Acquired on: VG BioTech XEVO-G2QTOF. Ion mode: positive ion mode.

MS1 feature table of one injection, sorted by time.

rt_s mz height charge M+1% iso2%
586 156.992 4.0e2 - - -
587 195.995 3.5e2 - - -
587 112.521 8.6e2 - - -
587 284.911 7.2e2 - - -
587 256.916 3.5e2 - - -
587 90.500 6.3e2 - - -
587 243.884 4.2e2 - - -
587 114.018 3.7e2 - - -
587 91.505 7.9e2 - - -
587 235.170 5.4e2 - - -
588 102.129 4.2e2 - - -
588 182.962 5.6e2 - - -
588 223.987 4.5e2 - - -
588 256.913 4.0e2 - - -
588 131.533 4.1e2 - - -
588 182.986 4.0e2 - - -
588 143.959 5.0e2 - - -
589 89.505 6.2e2 - - -
589 91.502 5.2e2 - - -
589 182.984 3.8e2 - - -
589 425.200 6.6e2 - - -
589 102.129 6.4e2 - - -
590 90.498 3.5e2 - - -
590 91.504 8.8e2 - - -
590 156.991 4.5e2 - - -
590 141.960 4.2e2 - - -
590 279.092 3.8e2 - - -
590 223.992 4.9e2 - - -
591 223.989 6.8e2 - - -
591 89.506 3.9e2 - - -
591 182.987 3.7e2 - - -
591 99.513 5.7e2 - - -
591 397.379 4.5e2 - - -
592 116.071 4.6e2 - - -
594 131.534 7.3e2 - - -
594 160.984 3.6e2 - - -
594 286.911 3.7e2 - - -
594 174.957 3.6e2 - - -
594 243.887 3.5e2 - - -
595 426.199 3.6e2 - - -
595 114.019 3.6e2 - - -
595 425.204 5.4e2 2 56 -
595 186.957 4.4e2 - - -
595 511.749 5.4e2 - - -
595 426.206 3.5e2 2 45 -
596 512.238 7.0e2 - - -
596 642.444 7.7e2 - - -
596 425.200 5.6e2 - - -
596 512.743 3.6e2 - - -
596 182.987 5.1e2 - - -
596 803.469 3.6e2 - - -
596 89.507 6.5e2 - - -
596 512.234 7.7e2 - - -
596 171.152 3.6e2 - - -
596 349.136 3.6e2 - - -
597 116.074 4.5e2 - - -
597 426.204 4.2e2 2 44 -
597 803.495 6.6e2 1 52 -
597 284.915 5.2e2 - - -
597 144.983 3.6e2 - - -
597 511.742 8.5e2 - - -
597 642.447 8.1e2 - - -
598 186.982 6.8e2 - - -
598 511.737 5.0e2 - - -
598 642.457 4.0e2 - - -
598 143.960 4.5e2 - - -
598 186.957 5.6e2 1 12 -
599 90.497 3.4e2 - - -
599 171.150 3.5e2 - - -
599 195.993 3.7e2 - - -
600 141.958 4.6e2 - - -
600 575.500 5.0e2 - - -
600 140.993 4.7e2 - - -
600 256.914 3.9e2 - - -
601 243.884 3.7e2 - - -
601 178.991 4.5e2 - - -
602 223.985 4.5e2 - - -
602 91.502 7.6e2 - - -
602 114.019 3.7e2 - - -
602 131.534 3.7e2 - - -
602 186.957 6.2e2 - - -
602 160.983 4.7e2 - - -
602 241.886 3.6e2 - - -
603 140.996 8.6e2 - - -
603 99.511 4.2e2 - - -
603 131.534 5.5e2 - - -
603 171.148 3.5e2 - - -
603 223.988 7.6e2 - - -
603 99.513 5.6e2 - - -
603 284.911 7.8e2 1 21 -
604 243.884 3.6e2 - - -
604 182.963 7.7e2 - - -
604 286.909 4.3e2 - - -
604 165.984 3.6e2 - - -
605 137.965 3.4e2 - - -
605 143.960 4.2e2 - - -
605 243.887 4.3e2 - - -
605 455.301 4.2e2 - - -
605 195.994 3.8e2 - - -
605 223.991 7.5e2 - - -
605 156.994 4.1e2 - - -
605 575.504 4.0e2 - - -
606 182.984 5.0e2 - - -
606 182.987 3.6e2 - - -
606 349.134 3.6e2 - - -
607 797.449 5.3e2 - - -
607 777.466 4.8e2 - - -
607 792.496 4.1e2 - - -
607 349.131 8.0e2 - - -
607 792.482 5.5e2 - - -
607 415.195 5.0e2 - - -
607 806.499 4.4e2 1 61 -
607 803.419 6.4e2 2 80 -
607 798.450 3.4e2 - - -
607 418.195 6.3e2 - - -
607 284.908 4.2e2 - - -
607 511.288 4.7e2 - - -
608 116.067 3.9e2 - - -
608 321.101 4.0e2 - - -
608 418.189 4.0e2 - - -
608 229.142 3.6e2 - - -
608 144.983 4.2e2 - - -
608 415.198 3.9e2 - - -
609 277.180 5.9e2 - - -
609 161.096 3.5e2 - - -
610 195.995 5.8e2 - - -
610 399.244 5.2e2 - - -
610 416.199 4.1e2 - - -
610 89.507 6.6e2 - - -
610 109.523 4.6e2 - - -
610 575.504 4.3e2 - - -
610 182.986 3.9e2 - - -
611 178.991 4.4e2 - - -
611 90.500 6.6e2 - - -
611 496.344 3.9e2 - - -
611 536.258 4.4e2 - - -
612 284.911 7.4e2 - - -
612 243.885 3.4e2 - - -
612 99.514 5.9e2 - - -
612 223.989 8.6e2 - - -
612 91.503 5.9e2 - - -
613 575.513 4.1e2 - - -
613 153.961 3.7e2 - - -
613 186.958 6.4e2 - - -
613 132.532 3.6e2 - - -
613 203.128 4.0e2 - - -
614 101.060 8.5e2 - - -
614 300.077 6.5e2 - - -
614 260.196 5.4e2 - - -
614 302.072 3.8e2 - - -
614 110.522 3.6e2 - - -
614 658.225 4.0e2 - - -
614 673.216 6.8e2 - - -
615 144.983 3.6e2 - - -
615 115.965 3.8e2 - - -
615 156.988 3.9e2 - - -
615 131.534 5.7e2 - - -
615 90.499 4.9e2 - - -
615 142.991 3.7e2 - - -
615 99.513 4.6e2 - - -
615 182.964 8.0e2 - - -
615 201.977 3.8e2 - - -
616 102.129 5.7e2 - - -
616 116.072 5.5e2 - - -
616 141.959 5.4e2 - - -
616 114.017 3.5e2 - - -
616 284.914 6.9e2 1 27 -
616 142.991 4.0e2 - - -
616 195.996 3.9e2 - - -
616 160.984 3.6e2 - - -
617 256.919 4.4e2 - - -
617 154.967 3.6e2 - - -
617 186.957 4.6e2 - - -
618 131.535 6.7e2 - - -
618 91.010 3.8e2 - - -
618 284.913 7.1e2 - - -
618 116.071 4.5e2 - - -
618 229.142 3.4e2 - - -
619 160.985 5.0e2 - - -
619 158.963 6.5e2 - - -
619 91.508 6.2e2 - - -
619 115.966 3.5e2 - - -
619 613.416 4.7e2 - - -
619 114.017 3.9e2 - - -
619 178.992 4.2e2 - - -
619 441.717 5.9e2 - - -
620 256.917 3.4e2 - - -
620 142.989 4.6e2 - - -
620 645.437 4.6e2 1 61 -
620 575.504 4.4e2 1 27 -
620 182.963 7.4e2 - - -
620 160.985 3.7e2 - - -
620 223.994 4.8e2 - - -
620 645.444 4.8e2 1 19 -
620 575.510 3.8e2 - - -
620 182.987 3.8e2 - - -
620 195.995 3.8e2 - - -
621 286.911 4.1e2 - - -
621 279.159 6.9e2 - - -
621 90.498 3.4e2 - - -
622 301.141 5.8e2 - - -
622 160.984 3.7e2 - - -
622 116.071 6.0e2 - - -
622 132.533 4.1e2 - - -
622 195.992 3.6e2 - - -
623 441.716 6.3e2 - - -
623 160.982 4.0e2 - - -
623 144.984 3.5e2 - - -
623 131.537 3.4e2 - - -
623 613.415 6.4e2 - - -
623 142.992 3.9e2 - - -
625 284.916 4.8e2 - - -
625 205.088 7.9e2 - - -
625 641.444 6.8e2 1 48 -
625 89.507 5.2e2 - - -
625 301.144 5.4e2 - - -
625 673.473 4.2e2 - - -
625 131.534 5.9e2 - - -
625 527.747 5.2e2 - - -
625 171.154 3.7e2 - - -
625 174.958 3.5e2 - - -
625 276.056 4.2e2 - - -
625 141.959 3.5e2 - - -
625 243.885 3.5e2 - - -
626 137.965 4.5e2 - - -
626 142.990 3.8e2 - - -
626 223.988 7.7e2 - - -
626 109.524 4.2e2 - - -
626 171.151 3.6e2 - - -
627 284.912 8.2e2 - - -
628 114.018 3.9e2 - - -
628 99.514 5.4e2 - - -
628 195.994 5.4e2 - - -
628 613.406 4.2e2 - - -
628 256.917 4.1e2 - - -
628 229.141 3.5e2 - - -
628 99.512 4.2e2 - - -
628 165.985 3.4e2 - - -
629 286.907 4.4e2 - - -
629 178.991 3.9e2 - - -
629 182.987 4.5e2 - - -
629 149.990 3.4e2 - - -
629 186.959 3.5e2 - - -
629 223.991 8.1e2 - - -
629 90.501 6.3e2 - - -
629 182.962 7.0e2 - - -
629 142.992 5.0e2 - - -
629 160.984 4.5e2 - - -
629 141.959 3.8e2 - - -
630 89.503 3.8e2 - - -
630 114.015 4.2e2 - - -
630 182.963 8.3e2 - - -
630 174.958 4.0e2 - - -
631 89.508 4.8e2 - - -
631 256.917 4.2e2 - - -
631 279.097 3.9e2 - - -
631 89.509 4.4e2 - - -
631 92.504 3.8e2 - - -
632 284.913 8.4e2 1 27 46
632 182.987 4.1e2 - - -
632 102.129 6.9e2 - - -
632 575.497 4.6e2 - - -
632 575.507 4.9e2 - - -
632 142.990 4.5e2 - - -
632 381.161 4.2e2 - - -
633 137.965 3.7e2 - - -
633 91.498 5.4e2 - - -
633 483.261 7.5e2 - - -
633 383.158 3.7e2 - - -
634 381.158 6.8e2 - - -
634 615.412 3.6e2 - - -
634 91.503 8.1e2 - - -
634 646.446 5.4e2 - - -
634 186.961 3.5e2 - - -
634 433.703 6.9e2 - - -
635 182.963 7.9e2 - - -
635 628.430 4.8e2 - - -
635 829.479 3.6e2 - - -
635 182.961 6.6e2 - - -
635 434.203 3.7e2 - - -
635 178.991 3.6e2 - - -
635 824.517 4.3e2 - - -
636 646.433 5.3e2 - - -
636 171.150 4.3e2 - - -
636 182.986 4.9e2 - - -
636 645.444 7.6e2 - - -
636 109.523 3.7e2 - - -
636 201.979 3.7e2 - - -
637 613.407 5.5e2 - - -
637 144.984 4.1e2 - - -
637 182.962 6.2e2 - - -
637 174.959 5.2e2 - - -
637 114.019 3.7e2 - - -
637 160.984 3.7e2 - - -
638 528.248 4.2e2 - - -
638 99.514 5.9e2 - - -
638 243.883 5.3e2 - - -
638 527.256 3.6e2 - - -
638 144.983 3.5e2 - - -
638 256.916 4.3e2 - - -
638 182.963 7.5e2 - - -
638 132.532 3.6e2 - - -
638 182.984 3.6e2 - - -
638 178.989 3.7e2 - - -
639 89.507 5.9e2 - - -
639 131.535 6.4e2 - - -
639 228.232 5.1e2 - - -
639 286.911 3.9e2 - - -
639 575.503 5.3e2 - - -
639 182.986 3.9e2 - - -
639 142.994 3.8e2 - - -
640 156.992 6.4e2 - - -
640 89.506 6.0e2 - - -
640 143.960 6.1e2 - - -
640 149.022 4.8e2 - - -
640 178.991 4.1e2 - - -
640 575.501 5.3e2 - - -
640 114.018 3.8e2 - - -
640 803.507 3.5e2 - - -
640 201.978 4.0e2 - - -
641 575.509 3.8e2 - - -
641 102.129 6.4e2 - - -
641 642.442 6.3e2 - - -
641 182.987 3.7e2 - - -
641 171.150 5.2e2 - - -
641 89.509 3.5e2 - - -
641 430.213 6.7e2 - - -
642 99.514 3.8e2 - - -
642 158.962 4.8e2 - - -
642 430.712 4.2e2 - - -
642 286.907 3.9e2 - - -
642 90.497 5.8e2 - - -
643 89.507 5.4e2 - - -
643 171.148 3.9e2 - - -
644 171.152 6.1e2 - - -
644 158.960 4.0e2 - - -
644 182.962 5.8e2 - - -
644 144.984 4.4e2 - - -
644 353.273 4.6e2 - - -
644 102.129 7.8e2 - - -
644 284.912 7.5e2 1 19 -
646 223.992 6.7e2 - - -
646 158.962 4.7e2 - - -
646 223.989 6.9e2 - - -
647 575.515 4.7e2 - - -
647 89.508 5.2e2 - - -
647 171.145 4.2e2 - - -
647 432.212 3.5e2 - - -
648 182.988 3.6e2 - - -
648 547.366 4.6e2 - - -
648 171.147 5.4e2 - - -
648 131.535 3.5e2 - - -
649 182.963 4.2e2 - - -
649 543.253 3.8e2 - - -
649 641.445 5.0e2 1 38 -
649 544.254 3.7e2 - - -
649 543.267 8.2e2 2 69 -
649 544.263 6.2e2 1 43 -
649 674.470 3.9e2 - - -
650 102.129 5.0e2 - - -
650 673.477 4.6e2 - - -
650 182.962 4.4e2 - - -
650 544.761 3.8e2 - - -
650 284.911 6.3e2 - - -
650 673.468 6.2e2 - - -
650 184.988 5.4e2 - - -
651 575.504 7.3e2 - - -
651 641.440 4.3e2 - - -
651 171.142 3.7e2 - - -
651 243.210 5.2e2 - - -
651 113.016 4.1e2 - - -
651 262.229 3.4e2 - - -
652 254.252 4.6e2 - - -
652 261.227 4.8e2 - - -
652 354.278 5.3e2 - - -
652 655.277 5.1e2 - - -
652 824.517 4.5e2 - - -
652 613.419 4.7e2 - - -
652 114.093 4.4e2 - - -
653 868.595 6.6e2 1 64 -
653 645.434 6.4e2 - - -
653 90.508 4.0e2 - - -
653 111.521 4.5e2 - - -
653 99.094 3.4e2 - - -
653 223.990 6.5e2 - - -
653 882.581 4.1e2 - - -
653 646.437 6.4e2 - - -
653 449.224 4.9e2 - - -
653 641.300 3.6e2 - - -
654 403.241 6.2e2 - - -
654 671.273 5.8e2 - - -
654 824.589 5.6e2 - - -
654 447.217 3.5e2 - - -
654 861.494 5.2e2 - - -
654 839.566 4.4e2 - - -
654 69.071 4.3e2 - - -
654 381.263 3.4e2 - - -
654 449.720 4.1e2 2 48 -
654 901.580 5.0e2 - - -
654 279.162 4.4e2 - - -
